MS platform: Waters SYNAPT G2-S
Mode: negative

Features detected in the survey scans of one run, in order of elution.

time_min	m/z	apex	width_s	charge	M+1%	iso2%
7.75	397.204	2.5e3	5	-	-	-
7.75	395.189	1.2e3	15	-	-	-
7.75	457.331	1.2e3	8	-	-	-
7.77	867.473	3.9e3	5	1	46	-
7.77	569.309	2.8e3	9	-	-	-
7.77	694.326	2.6e3	4	-	-	-
7.77	465.322	2.3e3	4	-	-	-
7.77	439.321	2.2e3	5	-	-	-
7.77	321.170	1.9e3	4	-	-	-
7.77	647.379	1.0e3	4	-	-	-
7.77	532.297	1.0e3	27	-	-	-
7.79	349.201	7.8e3	4	-	-	-
7.79	557.308	6.1e3	4	1	39	12
7.79	327.217	6.0e3	13	-	-	-
7.79	488.345	2.7e3	4	-	-	-
7.79	285.077	1.9e3	8	-	-	-
7.79	299.186	1.2e3	4	-	-	-
7.79	449.219	1.2e3	12	-	-	-
7.79	491.228	1.1e3	19	-	-	-
7.80	283.110	4.4e3	6	-	-	-
7.80	351.217	3.1e3	7	1	29	-
7.80	468.242	3.0e3	9	-	-	-
7.80	661.356	2.7e3	6	1	44	-
7.80	728.242	2.6e3	4	1	34	-
7.80	393.264	1.2e3	8	-	-	-
7.80	261.114	1.1e3	5	-	-	-
7.82	331.248	8.2e3	7	1	20	-
7.82	489.357	8.1e3	5	1	41	-
7.82	447.238	8.0e3	5	1	30	-
7.82	421.225	7.5e3	6	1	27	11
7.82	535.363	4.2e3	4	-	-	-
7.82	299.092	3.9e3	4	-	-	-
7.82	1059.534	3.8e3	3	-	-	-
7.82	443.170	3.2e3	5	-	-	-
7.82	312.087	2.8e3	4	-	-	-
7.82	480.277	2.4e3	5	1	34	-
7.82	763.286	1.7e3	5	-	-	-
7.82	540.268	1.2e3	26	-	-	-
7.82	385.223	9.7e2	8	-	-	-
7.84	551.264	7.9e3	8	1	37	-
7.84	915.556	2.5e3	4	1	68	-
7.84	585.303	2.1e3	9	-	-	-
7.84	493.244	1.8e3	10	-	-	-
7.84	376.213	1.5e3	7	-	-	-
7.84	623.375	1.2e3	4	-	-	-
7.84	263.130	1.0e3	40	-	-	-
7.84	537.241	1.0e3	17	-	-	-
7.84	659.340	9.8e2	8	-	-	-
7.86	473.325	9.6e3	8	1	31	-
7.86	541.282	4.6e3	12	1	39	-
7.86	905.535	3.0e3	4	-	-	-
7.86	430.226	2.6e3	5	-	-	-
7.86	489.284	2.3e3	7	1	32	-
7.86	629.250	2.2e3	7	-	-	-
7.86	563.265	1.3e3	5	-	-	-
7.86	544.257	1.2e3	15	-	-	-
7.86	611.242	1.2e3	15	-	-	-
7.86	466.246	1.1e3	17	-	-	-
7.87	1065.522	7.5e3	4	1	57	-
7.87	451.269	5.9e3	5	-	-	-
7.87	469.295	5.3e3	5	1	33	-
7.87	1089.546	3.6e3	4	-	-	-
7.87	536.268	3.0e3	5	-	-	-
7.87	771.495	2.6e3	6	1	49	-
7.87	567.149	2.1e3	5	-	-	-
7.87	819.389	1.6e3	4	-	-	-
7.87	521.266	1.5e3	6	-	-	-
7.87	541.238	1.5e3	5	-	-	-
7.87	467.237	1.2e3	7	-	-	-
7.90	503.300	6.6e3	5	-	-	-
7.90	461.216	3.7e3	5	1	33	-
7.90	449.253	3.4e3	10	-	-	-
7.90	477.248	3.2e3	21	-	-	-
7.90	490.262	2.8e3	6	1	35	24
7.90	427.210	1.9e3	5	-	-	-
7.90	299.141	1.7e3	9	-	-	-
7.90	481.257	1.1e3	12	-	-	-
7.92	511.272	8.5e3	5	1	40	-
7.92	327.217	8.5e3	6	1	20	-
7.92	455.316	6.9e3	3	-	-	-
7.92	539.298	6.4e3	5	1	42	16
7.92	361.238	5.7e3	5	-	-	-
7.92	567.292	4.6e3	7	-	-	-
7.92	285.207	3.7e3	5	-	-	-
7.92	553.314	3.0e3	10	-	-	-
7.92	303.160	1.4e3	7	-	-	-
7.92	457.259	1.2e3	10	-	-	-
7.92	199.134	1.0e3	5	-	-	-
7.92	533.256	9.7e2	5	-	-	-
7.94	457.295	5.6e3	8	1	38	-
7.94	690.329	4.8e3	5	1	47	-
7.94	464.245	3.3e3	6	1	50	-
7.94	315.136	2.2e3	5	-	-	-
7.94	523.327	9.9e2	20	-	-	-
7.95	482.294	5.3e3	5	-	-	-
7.95	349.201	3.4e3	5	-	-	-
7.95	397.205	3.0e3	5	-	-	-
7.95	353.103	2.8e3	3	-	-	-
7.95	355.118	2.8e3	4	-	-	-
7.95	279.196	2.4e3	4	-	-	-
7.95	327.087	1.9e3	8	-	-	-
7.95	785.485	1.8e3	5	-	-	-
7.95	583.287	1.7e3	5	-	-	-
7.95	522.325	1.4e3	4	-	-	-
7.95	449.224	1.1e3	4	-	-	-
7.95	373.129	1.1e3	10	-	-	-
7.95	403.175	9.9e2	5	-	-	-
7.95	447.200	9.6e2	29	-	-	-
7.97	555.293	3.8e3	12	-	-	-
7.97	424.215	1.6e3	7	1	38	-
7.97	591.291	1.0e3	13	-	-	-
7.97	623.280	9.3e2	8	-	-	-
7.99	751.461	5.6e3	4	1	42	-
7.99	475.266	5.4e3	8	-	-	-
7.99	797.467	2.7e3	5	-	-	-
7.99	437.204	1.6e3	4	-	-	-
7.99	309.207	1.5e3	19	-	-	-
7.99	418.226	1.1e3	5	-	-	-
7.99	209.118	1.1e3	8	-	-	-
7.99	612.317	1.1e3	10	-	-	-
7.99	405.230	9.6e2	14	-	-	-
7.99	923.456	9.5e2	8	-	-	-
8.00	535.363	9.4e3	4	1	37	-
8.00	488.345	8.4e3	4	-	-	-
8.00	633.363	7.4e3	4	-	-	-
8.00	489.355	6.5e3	4	-	-	-
8.00	749.446	4.8e3	6	1	50	-
8.00	293.179	4.7e3	5	-	-	-
8.00	555.329	4.0e3	4	-	-	-
8.00	1011.509	2.3e3	4	-	-	-
8.00	533.347	2.3e3	4	1	31	-
8.00	463.306	2.3e3	17	1	44	-
8.00	867.470	1.3e3	4	-	-	-
8.00	445.183	1.0e3	18	-	-	-
8.00	479.265	9.9e2	14	-	-	-
8.00	877.446	9.7e2	7	-	-	-
8.02	401.200	9.6e3	8	1	29	-
8.02	897.482	8.7e3	3	1	50	-
8.02	911.499	5.6e3	4	1	52	-
8.02	567.293	5.3e3	4	1	34	-
8.02	388.215	3.7e3	4	-	-	-
8.02	425.305	3.7e3	4	-	-	-
8.02	603.277	3.6e3	4	1	24	-
8.02	845.443	3.3e3	8	1	48	48
8.02	813.461	2.2e3	5	-	-	-
8.02	927.494	1.7e3	6	1	55	-
8.02	452.245	1.5e3	10	-	-	-
8.02	795.417	1.4e3	6	-	-	-
8.02	345.170	9.7e2	11	-	-	-
8.04	540.335	7.1e3	5	1	29	-
8.04	487.268	2.6e3	6	-	-	-
8.04	1035.513	2.0e3	5	-	-	-
8.04	671.336	1.8e3	7	-	-	-
8.04	371.151	1.3e3	6	-	-	-
8.04	444.242	1.3e3	16	-	-	-
8.04	385.238	1.1e3	8	-	-	-
8.04	489.243	1.0e3	30	-	-	-
8.04	355.194	9.5e2	10	-	-	-
8.06	329.233	8.9e3	9	1	21	-
8.06	313.238	6.3e3	6	-	-	-
8.06	297.040	4.2e3	5	-	-	-
8.06	492.277	3.9e3	6	1	31	-
8.06	453.283	3.6e3	6	-	-	-
8.06	351.217	2.8e3	13	-	-	-
8.08	1025.630	9.1e3	6	1	63	-
8.08	441.225	5.1e3	5	-	-	-
8.08	555.329	4.7e3	6	-	-	-
8.08	1057.557	4.0e3	4	-	-	-
8.08	537.284	3.2e3	5	1	42	-
8.08	801.416	3.0e3	5	-	-	-
8.08	552.335	2.5e3	6	1	56	-
8.08	357.136	2.1e3	6	-	-	-
8.08	583.290	2.0e3	7	1	55	-
8.08	1011.617	2.0e3	7	1	57	-
8.10	657.339	9.2e3	9	1	42	14
8.10	543.297	2.5e3	8	1	33	-
8.10	307.191	2.1e3	6	-	-	-
8.10	481.260	2.1e3	8	-	-	-
8.10	385.163	1.5e3	11	-	-	-
8.10	733.354	1.4e3	11	-	-	-
8.10	703.346	1.2e3	22	-	-	-
8.10	482.259	1.2e3	14	-	-	-
8.10	248.105	1.0e3	16	-	-	-
8.12	969.640	5.2e3	7	1	66	-
8.12	867.471	3.6e3	4	1	59	-
8.12	997.635	3.1e3	7	1	63	-
8.12	929.572	3.1e3	4	1	57	-
8.12	519.331	2.1e3	4	-	-	-
8.12	677.353	2.0e3	4	-	-	-
8.12	514.294	1.5e3	3	-	-	-
8.12	459.310	1.4e3	8	-	-	-
8.12	479.226	9.8e2	22	-	-	-
8.14	833.516	8.6e3	4	1	59	-
8.14	485.326	7.7e3	4	1	35	-
8.14	811.534	7.2e3	4	1	48	-
8.14	879.596	5.6e3	8	1	59	-
8.14	453.230	3.8e3	7	1	36	-
8.14	609.300	3.0e3	5	1	41	-
8.14	705.360	2.7e3	12	-	-	-
8.14	424.246	2.6e3	5	-	-	-
8.14	717.359	2.2e3	22	-	-	-
8.14	707.376	1.7e3	13	-	-	-
8.14	1059.535	1.6e3	8	1	63	-
8.14	507.262	1.2e3	4	-	-	-
8.14	813.494	1.2e3	7	-	-	-
8.14	609.225	1.0e3	7	-	-	-
8.14	600.325	9.8e2	13	-	-	-
8.15	391.285	5.9e3	3	1	34	-
8.15	841.484	3.1e3	5	-	-	-
8.15	509.290	2.3e3	5	-	-	-
8.15	506.258	2.2e3	6	-	-	-
8.15	475.233	2.0e3	37	-	-	-
8.15	515.264	1.3e3	6	-	-	-
8.15	785.511	1.1e3	4	-	-	-
8.17	1013.629	1.9e3	7	-	-	-
8.17	519.277	1.2e3	7	-	-	-
8.17	472.276	1.0e3	21	-	-	-
8.19	453.299	4.6e3	4	-	-	-
8.19	377.233	3.5e3	12	1	28	-
8.19	455.316	3.3e3	9	1	36	-
8.19	251.131	2.8e3	6	-	-	-
8.19	564.298	2.5e3	8	1	39	-
8.19	809.446	2.1e3	3	-	-	-
8.20	377.197	7.8e3	68	1	23	-
8.20	539.299	5.4e3	7	-	-	-
8.20	681.330	3.8e3	6	1	43	-
8.20	450.232	3.3e3	7	-	-	-
8.20	550.247	3.0e3	6	1	32	-
8.20	567.300	1.3e3	9	-	-	-
8.20	498.292	1.2e3	9	-	-	-
8.22	663.373	5.8e3	7	1	39	-
8.22	540.301	3.1e3	8	-	-	-
8.22	925.513	2.4e3	4	1	28	-
8.22	463.268	2.1e3	16	-	-	-
8.22	353.233	1.8e3	9	-	-	-
8.22	1027.544	1.7e3	6	-	-	-
8.22	329.152	1.4e3	6	-	-	-
8.22	620.289	1.0e3	27	-	-	-
8.22	691.345	9.9e2	17	-	-	-
8.22	357.264	9.7e2	5	-	-	-
8.22	607.285	9.4e2	4	-	-	-
8.24	443.316	8.5e3	4	-	-	-
8.24	283.061	8.1e3	4	-	-	-
8.24	474.261	6.5e3	6	-	-	-
8.24	553.277	2.5e3	7	1	41	-
8.24	523.273	2.2e3	7	-	-	-
8.24	537.313	1.7e3	7	-	-	-
8.24	454.263	1.2e3	9	-	-	-
8.27	580.381	7.0e3	7	1	32	-
8.27	624.408	3.5e3	7	1	41	-
8.27	448.216	2.7e3	6	1	40	-
8.27	660.384	2.3e3	6	-	-	-
8.27	445.222	2.0e3	6	-	-	-
8.27	429.158	1.9e3	38	-	-	-
8.27	662.382	1.1e3	5	-	-	-
8.27	293.212	1.1e3	9	-	-	-
8.27	432.276	1.0e3	7	-	-	-
8.28	541.313	8.3e3	7	-	-	-
8.28	311.186	7.4e3	3	-	-	-
8.28	293.176	5.3e3	3	-	-	-
8.28	297.040	3.6e3	3	-	-	-
8.28	547.281	2.9e3	8	-	-	-
8.28	495.277	2.6e3	14	-	-	-
8.28	343.249	2.4e3	3	-	-	-
8.28	995.618	2.4e3	7	-	-	-
8.28	469.261	2.3e3	7	-	-	-
8.28	909.553	1.7e3	7	-	-	-
8.28	614.336	1.5e3	9	-	-	-
8.28	453.286	1.2e3	5	-	-	-
8.28	648.363	1.0e3	6	-	-	-
8.30	481.244	7.4e3	4	1	38	-
8.30	489.319	5.6e3	6	1	29	-
8.30	503.299	4.6e3	4	-	-	-
8.30	333.170	3.4e3	6	-	-	-
8.30	567.293	2.7e3	7	1	38	-
8.30	334.238	1.9e3	8	-	-	-
8.30	563.323	1.8e3	5	-	-	-
8.30	543.256	1.7e3	6	-	-	-
8.30	335.186	1.3e3	6	-	-	-
8.30	821.405	1.2e3	6	-	-	-
8.30	706.366	1.0e3	8	-	-	-
8.30	457.258	9.9e2	7	-	-	-
8.30	983.515	9.3e2	11	-	-	-
8.32	473.290	8.6e3	4	1	35	-
8.32	511.272	6.3e3	6	1	34	-
8.32	498.262	6.1e3	11	-	-	-
8.32	385.238	6.0e3	4	-	-	-
8.32	719.372	2.7e3	8	1	35	-
8.32	511.305	1.6e3	7	-	-	-
8.32	533.255	1.2e3	5	-	-	-
8.32	497.261	1.1e3	7	-	-	-
8.32	549.306	9.4e2	8	-	-	-
8.34	569.308	7.5e3	4	-	-	-
8.34	497.293	5.9e3	6	1	27	-
8.34	423.289	5.4e3	5	-	-	-
8.34	261.114	4.3e3	4	-	-	-
8.34	535.269	3.3e3	4	-	-	-
8.34	405.230	2.6e3	9	1	32	-
8.34	855.499	1.2e3	5	-	-	-
8.34	473.218	1.1e3	12	-	-	-
8.35	603.388	5.2e3	4	-	-	-
8.35	450.261	4.6e3	5	-	-	-
8.35	623.315	3.3e3	4	1	37	-
8.35	593.272	2.9e3	4	-	-	-
8.35	385.204	1.2e3	6	-	-	-
8.35	425.303	1.0e3	6	-	-	-
8.35	379.248	9.3e2	10	-	-	-
8.37	529.315	3.1e3	6	1	46	-
8.37	531.289	1.8e3	9	-	-	-
8.37	545.305	1.5e3	4	-	-	-
8.37	491.299	1.2e3	9	-	-	-
8.37	489.284	1.2e3	6	-	-	-
8.37	522.324	1.2e3	15	-	-	-
8.37	508.270	1.2e3	15	-	-	-
8.37	378.235	1.1e3	5	-	-	-
8.37	520.308	9.8e2	10	-	-	-
8.37	462.292	9.5e2	17	-	-	-
8.39	459.272	6.1e3	4	1	34	-
8.39	661.318	5.6e3	4	1	34	-
8.39	629.293	3.6e3	4	-	-	-
8.39	437.290	3.3e3	4	-	-	-
8.39	421.226	2.6e3	6	-	-	-
8.39	269.045	2.1e3	5	-	-	-
8.40	594.306	3.4e3	5	-	-	-
8.40	449.251	2.1e3	9	-	-	-
8.40	505.353	1.9e3	8	-	-	-
8.42	765.477	8.7e3	4	-	-	-
8.42	979.624	7.6e3	4	-	-	-
8.42	403.248	6.8e3	6	-	-	-
8.42	453.226	6.0e3	6	1	24	-
8.42	577.268	5.9e3	6	1	34	-
8.42	625.244	5.1e3	5	-	-	-
8.42	621.301	4.2e3	6	-	-	-
8.42	1067.540	2.6e3	5	-	-	-
8.42	307.158	2.4e3	5	-	-	-
8.42	639.355	1.7e3	6	-	-	-
8.42	449.325	1.1e3	9	-	-	-
8.45	454.262	8.2e3	5	-	-	-
8.45	510.289	4.4e3	4	1	16	-
8.45	951.403	1.8e3	6	-	-	-
8.45	409.310	1.5e3	5	-	-	-
8.45	1009.629	1.0e3	5	-	-	-
8.45	481.264	9.5e2	13	-	-	-
8.45	463.269	9.4e2	38	-	-	-
8.47	887.453	8.7e3	5	1	47	51
8.47	467.280	8.6e3	5	-	-	-
8.47	855.473	8.3e3	5	-	-	-
8.47	791.457	6.4e3	5	1	43	-
8.47	467.241	6.3e3	7	1	26	-
8.47	483.310	4.7e3	3	-	-	-
8.47	837.461	4.0e3	5	-	-	-
8.47	749.446	3.7e3	5	1	53	-
8.47	599.230	2.7e3	3	-	-	-
8.47	969.413	2.6e3	6	-	-	-
8.47	295.158	2.5e3	5	-	-	-
8.47	767.455	2.3e3	6	-	-	-
8.47	437.305	2.2e3	3	-	-	-
8.47	334.206	1.7e3	4	-	-	-
8.47	635.278	1.2e3	6	-	-	-
8.48	727.237	5.8e3	4	1	44	-
8.48	490.360	1.4e3	6	-	-	-
8.48	403.175	1.3e3	13	-	-	-
8.48	569.270	1.3e3	8	-	-	-
8.48	555.293	1.2e3	19	-	-	-
8.48	523.269	1.0e3	12	-	-	-
8.48	795.448	1.0e3	6	-	-	-
8.50	807.488	6.4e3	3	1	46	-
8.50	619.288	5.7e3	22	1	35	-
8.50	535.269	3.7e3	6	1	29	-
8.50	476.304	3.5e3	4	1	39	-
8.50	631.347	3.2e3	5	-	-	-
8.50	480.275	2.8e3	4	-	-	-
8.50	643.308	2.6e3	6	1	35	-
8.50	671.354	2.2e3	23	1	52	-
8.50	455.278	1.8e3	11	-	-	-
8.50	765.381	1.2e3	12	-	-	-
8.50	494.291	1.1e3	6	-	-	-
8.50	731.376	1.1e3	34	-	-	-
8.52	435.274	8.8e3	3	-	-	-
8.52	459.238	4.4e3	5	1	40	-
8.52	405.263	3.3e3	4	1	25	-
8.52	677.408	1.9e3	3	-	-	-
8.52	619.327	1.6e3	6	-	-	-
8.54	793.436	9.4e3	4	1	43	-
8.54	387.254	4.5e3	5	-	-	-
8.54	685.368	2.7e3	16	1	47	-
8.54	333.134	2.0e3	4	-	-	-
8.54	349.201	1.8e3	6	-	-	-
8.54	451.233	1.6e3	5	-	-	-
8.54	525.244	1.5e3	8	-	-	-
8.54	1037.530	1.3e3	4	-	-	-
8.54	721.390	1.2e3	22	1	65	-
8.55	595.288	5.9e3	5	-	-	-
8.55	457.332	3.5e3	4	-	-	-
8.55	481.245	2.7e3	8	-	-	-
8.55	825.462	2.5e3	3	-	-	-
8.55	723.340	1.5e3	7	-	-	-
8.55	399.180	1.3e3	9	-	-	-
8.57	568.330	5.4e3	6	-	-	-
8.57	408.221	2.4e3	5	-	-	-
